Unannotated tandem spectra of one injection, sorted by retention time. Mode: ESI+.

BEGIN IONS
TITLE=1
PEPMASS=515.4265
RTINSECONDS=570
221.1479 18
242.1495 33
271.8919 15
279.0803 17
331.3000 19
351.7267 18
355.6552 16
359.2836 60
359.7828 20
360.2946 19
363.9735 15
368.1842 16
368.2847 100
368.7101 15
368.7867 31
369.2960 30
377.7921 34
465.0877 19
487.5075 18
492.2238 15
513.3770 21
515.4238 85
END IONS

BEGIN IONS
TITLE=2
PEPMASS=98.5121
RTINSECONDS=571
87.0025 20
88.0048 36
88.0254 18
96.0098 63
97.0084 100
END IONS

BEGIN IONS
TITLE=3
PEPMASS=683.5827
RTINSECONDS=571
153.0003 3
191.0415 4
212.1519 4
341.7753 4
353.2850 100
354.2833 18
355.2754 4
359.2827 14
359.7877 6
360.2886 6
366.7694 3
368.2897 18
368.7963 9
369.2960 10
515.4270 30
515.9233 26
516.4268 23
516.9341 3
517.4217 6
524.4245 4
535.9414 4
597.9495 4
END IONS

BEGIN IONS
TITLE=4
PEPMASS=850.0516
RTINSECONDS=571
129.0736 6
215.0568 6
221.1506 8
359.2834 13
359.7826 20
360.2752 12
368.2618 6
368.7438 7
368.7905 17
377.3004 7
431.9439 6
515.4267 26
515.9240 29
516.4212 23
563.2274 5
675.9773 21
807.8997 13
807.9966 100
809.0039 20
810.0118 10
847.5650 5
850.0552 39
END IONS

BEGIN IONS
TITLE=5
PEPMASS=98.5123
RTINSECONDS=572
87.0063 32
88.0001 11
88.0234 11
96.0101 100
96.9826 10
END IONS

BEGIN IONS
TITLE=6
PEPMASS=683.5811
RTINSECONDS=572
212.1462 3
242.1490 5
350.2769 5
353.2859 100
354.2880 18
355.2885 3
359.2802 27
359.7876 8
360.2825 4
368.2905 21
368.7895 9
369.2892 7
391.3050 4
515.4268 40
515.9279 21
516.4341 8
516.9272 6
517.4342 5
523.4194 4
535.9370 5
597.9414 4
643.5995 4
END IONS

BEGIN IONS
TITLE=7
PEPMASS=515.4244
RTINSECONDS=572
202.1283 12
212.9502 12
222.1614 14
233.0843 18
242.1563 22
319.1175 17
331.3033 16
344.2717 12
356.9594 13
359.2796 100
359.3970 12
359.7859 16
359.9832 12
363.1770 16
368.2896 97
368.7865 23
368.8092 17
369.7880 17
375.2682 12
485.4861 15
513.3834 13
515.4277 73
END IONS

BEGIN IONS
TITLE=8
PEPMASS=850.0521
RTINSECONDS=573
359.2874 13
360.2795 5
368.2846 24
368.7917 9
369.7944 5
370.2934 5
471.9701 5
515.4236 14
515.9232 19
516.4291 21
516.4785 5
516.9214 8
517.2092 5
523.9307 9
524.9193 5
536.4374 8
563.9791 6
675.9796 9
808.0018 100
809.0052 22
810.0020 8
850.0475 51
END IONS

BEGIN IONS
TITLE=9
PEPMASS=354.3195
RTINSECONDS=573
75.0247 4
77.0057 9
85.1015 2
93.0372 3
95.0148 8
97.1001 2
107.0511 3
117.0724 7
131.0888 10
135.0852 2
145.1035 2
147.0842 6
148.0868 2
149.1019 3
313.2912 10
314.2963 4
331.3034 77
332.3072 18
333.3014 4
349.3145 10
350.3175 3
354.3194 100
END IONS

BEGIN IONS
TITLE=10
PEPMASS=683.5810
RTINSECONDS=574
221.1450 6
222.1530 3
353.2852 100
354.2407 3
354.2880 21
359.2845 15
359.7856 15
360.2847 4
368.2930 18
368.7943 10
369.2911 4
371.2851 3
515.4235 38
515.9297 31
516.4233 12
516.9261 7
517.4402 4
523.4149 3
535.9429 4
536.4329 5
597.9478 4
643.5919 5
END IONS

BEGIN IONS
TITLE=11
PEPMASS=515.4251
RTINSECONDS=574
198.1327 14
221.1478 28
226.0714 11
233.1461 17
242.1460 29
254.9085 13
286.9137 11
335.2256 13
347.1545 13
347.6964 14
349.7715 11
350.2638 16
358.8789 12
359.2828 46
359.7909 33
368.2843 100
368.7809 27
369.2886 38
387.2612 12
492.4083 11
513.3737 21
515.4262 62
END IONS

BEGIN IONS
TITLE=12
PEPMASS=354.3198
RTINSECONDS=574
75.0257 6
77.0045 7
93.0367 4
95.0167 7
97.1004 2
99.0622 4
107.0533 3
113.0784 3
117.0737 5
121.0685 3
131.0877 8
135.0847 3
145.1029 3
147.0860 5
313.2952 15
314.2976 5
331.3032 82
332.3059 24
333.3027 6
349.3162 11
350.3152 4
354.3204 100
END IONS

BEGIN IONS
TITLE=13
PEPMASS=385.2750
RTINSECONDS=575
77.0052 10
111.1149 11
113.0274 12
128.1090 9
132.9882 11
133.0349 11
143.0151 28
149.1304 9
153.0296 9
157.0271 14
177.9403 9
197.0582 12
250.1787 14
321.1975 13
341.1472 10
351.3199 13
360.2983 18
372.3031 10
383.1600 12
383.2810 48
383.3529 9
385.2735 100
END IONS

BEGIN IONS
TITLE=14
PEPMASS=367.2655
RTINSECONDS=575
154.0345 10
163.0302 6
173.1424 6
182.1244 7
183.2106 6
203.1343 8
214.0162 7
221.1454 7
225.0968 8
229.0941 7
233.0622 7
286.2807 7
303.9165 6
309.2367 10
326.8626 7
326.9425 10
329.1110 7
344.2395 10
358.7837 7
359.7779 6
365.1382 20
367.2637 100
END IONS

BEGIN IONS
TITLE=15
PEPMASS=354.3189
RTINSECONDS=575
75.0255 3
77.0040 3
79.0199 2
93.0382 2
95.0163 6
99.0624 2
107.0519 2
113.0273 2
117.0731 6
121.0698 1
129.0707 1
131.0888 7
139.1494 1
147.0830 4
313.2909 14
314.2955 3
331.3031 83
332.3060 20
333.3027 6
349.3163 14
350.3139 3
354.3192 100
END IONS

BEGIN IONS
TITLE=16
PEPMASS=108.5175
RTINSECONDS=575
86.9909 40
87.0065 52
96.0098 87
105.0134 100
106.9242 19
END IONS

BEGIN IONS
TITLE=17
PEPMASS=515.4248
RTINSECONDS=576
109.0990 9
191.1223 10
209.0584 9
221.1494 17
229.9740 10
233.1705 9
234.0101 12
262.0415 10
272.9323 12
330.3614 11
331.3095 24
338.0119 14
350.2867 13
350.7791 27
359.2860 55
359.7850 19
368.1943 10
368.2898 100
368.7901 30
491.4030 9
512.3848 20
515.4240 89
END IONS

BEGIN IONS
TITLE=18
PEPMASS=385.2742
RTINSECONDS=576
83.0828 11
97.1029 12
114.9501 9
143.0099 36
144.0105 10
157.0275 31
184.2124 10
241.1420 9
245.1330 11
250.1491 20
253.1466 13
254.9170 10
279.2607 10
333.1625 11
351.7924 20
353.2404 12
360.3025 19
363.2991 15
371.8025 17
383.2783 58
383.3102 17
385.2767 100
END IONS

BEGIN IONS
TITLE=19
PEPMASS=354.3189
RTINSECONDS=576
75.0263 5
77.0055 6
78.0065 2
93.0378 2
95.0156 5
97.1018 2
99.0607 3
107.0524 4
111.1184 2
117.0734 6
121.0669 2
131.0885 11
147.0838 6
149.1029 2
295.2825 2
313.2939 13
331.3026 84
332.3058 26
333.3019 4
349.3139 12
350.3177 7
354.3191 100
END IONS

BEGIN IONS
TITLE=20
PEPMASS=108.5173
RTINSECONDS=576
86.0018 35
87.0051 81
90.0624 30
95.0121 70
96.0114 100
98.0129 35
END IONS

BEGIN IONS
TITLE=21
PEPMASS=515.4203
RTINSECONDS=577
200.1586 15
212.1405 13
213.1467 15
228.0729 18
251.1545 22
258.9264 16
273.9367 13
281.9809 15
316.2793 13
328.1842 17
350.2851 22
351.2772 17
355.0573 13
355.7726 13
359.2813 26
359.7843 64
360.2858 15
368.2884 100
368.7864 30
377.7918 16
513.3851 19
515.4191 52
END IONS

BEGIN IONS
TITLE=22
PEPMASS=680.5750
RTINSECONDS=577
212.1489 6
233.1422 4
241.1331 6
242.1504 8
317.1331 4
350.2748 8
353.2854 100
354.2870 16
359.2825 15
359.7823 13
360.2784 9
368.2846 40
368.7909 12
369.2903 10
394.3162 5
515.4274 45
515.9266 32
516.4260 17
516.9258 8
536.4395 5
597.9493 6
677.4023 4
END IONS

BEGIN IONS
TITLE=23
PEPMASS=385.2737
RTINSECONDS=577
82.9441 10
128.0254 11
132.9931 12
143.0155 45
144.0836 7
158.0322 8
173.9816 8
182.0197 7
186.9937 8
199.0744 14
225.0355 9
228.9777 7
295.2486 7
331.3070 9
351.3914 8
351.7782 8
352.2961 8
360.3040 14
361.7996 11
367.1880 8
383.2805 33
385.2762 100
END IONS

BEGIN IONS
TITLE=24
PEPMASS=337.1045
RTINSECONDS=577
107.0873 11
120.9730 7
149.1280 7
151.0947 9
203.0610 9
209.1127 6
236.1575 9
260.0211 8
279.1855 7
287.2728 6
303.0494 6
307.8849 16
311.9472 7
312.1729 6
315.1089 7
319.2722 5
326.9066 5
335.1316 6
335.1667 7
335.2080 12
335.2928 12
337.1067 100
END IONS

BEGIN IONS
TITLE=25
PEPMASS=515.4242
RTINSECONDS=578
198.9725 9
218.1277 8
221.1184 8
221.1504 13
292.2128 8
300.1765 9
314.2903 8
331.1479 10
341.2634 9
345.1577 9
359.2849 58
359.7787 19
360.2986 10
368.2384 13
368.2854 100
368.7880 59
369.7833 14
405.2581 8
410.8103 8
472.2846 8
513.3829 21
515.4232 38
END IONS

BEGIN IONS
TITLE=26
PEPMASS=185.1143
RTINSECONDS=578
111.0555 7
114.9606 8
116.9639 5
117.9754 9
119.9519 5
119.9725 5
135.9899 6
139.9899 7
143.9587 10
149.9937 7
154.9684 8
161.9714 15
162.0030 5
164.1149 8
170.9979 11
179.9834 15
181.1255 8
181.9489 6
185.1146 100
END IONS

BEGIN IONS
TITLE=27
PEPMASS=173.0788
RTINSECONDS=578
98.9725 16
116.9598 12
126.0719 11
128.1487 8
131.9285 26
131.9505 8
139.9906 10
143.9820 11
148.0219 8
148.9401 5
149.9268 10
151.9394 14
154.9703 7
155.9730 10
167.9502 10
169.9533 9
173.0780 100
END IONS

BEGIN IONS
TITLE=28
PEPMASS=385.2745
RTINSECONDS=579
95.0143 6
132.9911 7
143.0117 34
186.9979 4
199.0739 6
212.9612 5
232.0195 5
241.1291 6
251.1492 5
258.1578 5
265.2469 5
351.3230 6
352.3066 6
355.3076 4
372.3093 5
372.8253 5
383.1924 5
383.2392 9
383.2769 45
383.3370 7
383.3995 7
385.2743 100
END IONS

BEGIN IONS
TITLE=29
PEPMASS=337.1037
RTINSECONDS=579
89.0527 5
103.1327 20
125.0167 7
129.0361 11
135.1140 8
155.0674 11
164.8716 7
165.0929 7
206.1335 9
221.1102 7
251.1593 7
273.0242 7
277.2042 8
282.9604 8
293.0218 8
296.2164 7
311.1220 8
319.2870 11
331.8911 9
335.1495 7
335.1931 8
337.1053 100
END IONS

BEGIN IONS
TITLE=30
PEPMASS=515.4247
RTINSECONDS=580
139.0753 12
180.9128 12
182.1404 11
209.0857 13
221.1489 24
223.1276 12
238.8352 14
301.9950 12
321.1163 14
328.2667 13
349.1773 14
350.2798 11
350.7814 11
359.2872 57
368.2903 100
368.7915 48
369.7827 12
382.2933 15
405.2791 13
509.4639 12
513.3716 27
515.4261 50
END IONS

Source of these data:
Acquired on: maXis
Run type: blank
Title: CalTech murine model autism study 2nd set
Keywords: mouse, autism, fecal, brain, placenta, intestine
